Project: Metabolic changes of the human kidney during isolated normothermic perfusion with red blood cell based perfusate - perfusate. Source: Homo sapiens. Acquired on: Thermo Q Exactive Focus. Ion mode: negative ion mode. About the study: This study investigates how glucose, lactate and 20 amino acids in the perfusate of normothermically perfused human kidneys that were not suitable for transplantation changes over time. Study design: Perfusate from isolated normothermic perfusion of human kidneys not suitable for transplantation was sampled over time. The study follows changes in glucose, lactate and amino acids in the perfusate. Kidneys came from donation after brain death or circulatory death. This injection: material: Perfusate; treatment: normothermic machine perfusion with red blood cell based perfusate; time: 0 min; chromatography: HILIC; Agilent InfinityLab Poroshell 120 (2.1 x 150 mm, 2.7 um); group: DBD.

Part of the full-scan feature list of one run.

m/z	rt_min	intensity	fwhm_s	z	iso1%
287.082	1.98	3.8e4	3	-	-
192.033	1.98	3.7e4	3	-	-
353.200	1.98	3.5e4	6	-	-
209.933	1.98	3.4e4	7	-	-
277.015	1.98	3.2e4	6	-	-
367.358	1.99	1.5e5	3	-	-
213.964	1.99	1.4e5	7	-	-
171.012	1.99	1.0e5	4	-	-
339.326	1.99	7.5e4	3	-	-
202.996	1.99	6.7e4	5	-	-
309.280	1.99	5.6e4	3	-	-
353.342	1.99	4.9e4	2	-	-
278.073	1.99	4.8e4	8	-	-
206.973	1.99	4.7e4	8	-	-
250.111	1.99	3.3e4	5	-	-
381.373	2.00	7.4e4	3	-	-
197.060	2.00	6.6e4	7	-	-
207.012	2.00	6.0e4	6	-	-
307.264	2.00	5.4e4	2	-	-
343.266	2.00	5.4e4	2	-	-
305.248	2.00	4.8e4	2	-	-
449.361	2.00	4.4e4	2	-	-
295.264	2.00	3.4e4	2	-	-
267.233	2.00	2.7e5	3	1	20
317.225	2.00	2.7e5	2	1	23
377.236	2.00	2.6e5	2	1	26
311.295	2.00	2.6e5	3	1	23
345.281	2.00	2.5e5	2	1	24
183.015	2.00	1.9e5	4	-	-
427.379	2.00	1.8e5	2	-	-
343.285	2.00	1.7e5	3	-	-
315.209	2.00	1.5e5	3	-	-
303.233	2.00	1.3e5	3	-	-
341.222	2.00	1.3e5	2	-	-
293.179	2.00	1.0e5	7	-	-
365.267	2.00	9.5e4	3	-	-
303.039	2.00	7.7e4	3	-	-
344.286	2.00	7.6e4	2	-	-
395.390	2.00	7.2e4	3	-	-
317.206	2.00	6.6e4	2	-	-
